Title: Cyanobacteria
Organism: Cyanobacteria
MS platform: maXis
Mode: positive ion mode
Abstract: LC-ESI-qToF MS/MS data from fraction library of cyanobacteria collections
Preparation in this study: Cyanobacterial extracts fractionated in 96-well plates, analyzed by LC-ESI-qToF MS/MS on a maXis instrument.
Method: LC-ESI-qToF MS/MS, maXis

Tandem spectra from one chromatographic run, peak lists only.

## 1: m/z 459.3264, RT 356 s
459.332 100
400.946 8
283.118 7
457.696 7
425.485 7
114.099 6
244.224 6
404.165 6
134.108 6
382.186 6
457.224 6
238.071 6
291.224 6
220.933 6
154.160 5
220.972 5
360.231 5
281.229 5
445.217 5
413.234 5
326.259 5
378.924 5
443.317 5
457.147 5
161.095 5
172.118 5
292.239 5
306.118 5

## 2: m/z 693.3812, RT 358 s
693.382 100
336.187 9
593.325 8
466.228 7
419.757 7
593.344 6
462.297 6
569.748 6
281.134 6
594.337 6
436.271 5
428.899 5
629.384 5
667.286 5
672.799 5
283.105 5
311.160 5
320.180 5
523.528 5
201.156 5
242.024 5
469.217 5
552.236 5
140.031 5
618.784 5
321.117 5
349.192 4
639.762 4

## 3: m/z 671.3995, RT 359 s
258.148 100
414.260 100
415.266 27
259.152 23
671.409 18
317.206 13
229.106 8
371.163 8
182.116 7
199.148 6
246.168 6
416.268 6
669.253 5
341.669 5
247.166 5
278.060 4
318.215 4
622.537 4
135.095 4
525.237 4
351.260 4
211.143 4
595.253 4
494.391 4
668.804 4
469.938 4
319.223 4
612.271 4

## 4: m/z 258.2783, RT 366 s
258.280 100
256.300 28
189.166 10
110.106 8
121.098 7
113.132 6
215.921 6
173.101 6
165.171 6
133.101 6
179.965 6
190.169 6
218.909 6
95.082 6
147.113 6
111.119 6
215.164 6
112.120 5
179.080 5
217.958 5
241.269 5
249.245 5
256.126 5
197.999 5
119.084 5
183.116 5
107.057 5
240.278 5

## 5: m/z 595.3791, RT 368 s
595.380 100
436.217 13
155.063 11
256.923 11
317.210 10
579.313 10
275.181 9
441.295 9
417.289 9
189.024 9
209.074 9
235.013 9
331.169 9
390.298 9
248.203 9
487.152 9
139.109 8
525.267 8
188.111 8
227.120 8
539.292 8
415.214 8
142.059 8
329.087 8
191.024 7
420.965 7
528.042 7
374.170 7

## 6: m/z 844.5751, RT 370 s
844.576 100
758.503 20
759.506 12
359.023 11
623.993 11
207.145 10
687.490 10
842.517 10
552.250 10
622.364 9
288.927 9
687.680 9
607.248 9
531.097 9
671.699 9
760.510 9
671.075 8
216.105 8
303.175 8
303.942 8
841.579 8
403.105 8
804.058 8
260.875 8
371.173 8
528.810 7
249.154 7
708.424 7

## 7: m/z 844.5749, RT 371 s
844.575 100
758.498 12
759.514 7
686.479 6
695.379 6
579.255 5
205.050 5
295.233 5
759.104 5
642.266 5
830.531 5
568.475 4
572.178 4
587.731 4
765.473 4
470.848 4
300.989 4
454.206 4
478.344 4
711.425 4
734.839 4
825.463 4
407.175 4
628.435 4
807.413 4
383.034 4
588.880 4
841.578 4

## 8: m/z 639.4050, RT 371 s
639.407 100
637.407 47
636.406 44
636.455 27
476.333 25
477.333 21
437.287 18
486.045 12
166.083 10
173.085 9
184.071 9
327.944 9
359.189 9
553.237 9
284.875 9
537.246 9
537.800 9
205.107 9
478.348 9
345.039 9
222.124 8
226.955 8
505.180 8
132.983 8
183.065 8
534.385 8
434.904 8
463.252 7

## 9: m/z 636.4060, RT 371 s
636.405 100
476.340 25
477.344 19
634.456 19
166.083 17
617.431 14
634.823 11
233.134 11
369.124 11
291.232 11
595.005 10
222.109 10
437.174 10
438.288 10
351.756 9
355.228 9
134.992 9
158.968 9
471.223 9
390.195 9
303.210 9
609.703 8
178.109 8
458.326 8
588.170 8
361.206 8
478.135 8
634.252 8

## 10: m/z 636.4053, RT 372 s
636.406 100
476.333 18
634.453 13
437.280 8
166.084 8
617.431 7
222.111 6
247.209 6
281.104 5
362.924 5
634.250 5
127.150 4
235.141 4
567.210 4
121.104 4
226.953 4
335.287 4
256.072 4
266.175 4
335.254 4
183.065 4
525.197 4
616.267 4
281.182 4
584.784 4
366.899 3
501.328 3
477.334 3

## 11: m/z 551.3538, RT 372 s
551.355 100
525.253 10
549.316 5
451.178 5
453.225 5
482.791 4
524.271 4
170.089 4
535.242 4
494.365 4
347.169 4
318.157 4
425.731 4
425.209 3
175.147 3
199.094 3
321.078 3
361.252 3
395.335 3
454.249 3
544.258 3
303.148 3
386.354 3
335.815 3
349.832 3
365.185 3
494.121 3
538.225 3

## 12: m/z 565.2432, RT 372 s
565.246 100
550.219 39
537.246 20
521.214 18
522.219 16
551.223 15
536.242 15
507.250 11
450.233 10
349.274 9
547.234 9
127.079 9
388.683 9
310.132 8
487.200 8
435.266 8
337.188 7
231.185 7
327.922 7
457.087 7
295.911 7
357.201 7
520.981 7
355.146 7
528.412 7
449.231 7
360.224 7
478.214 7
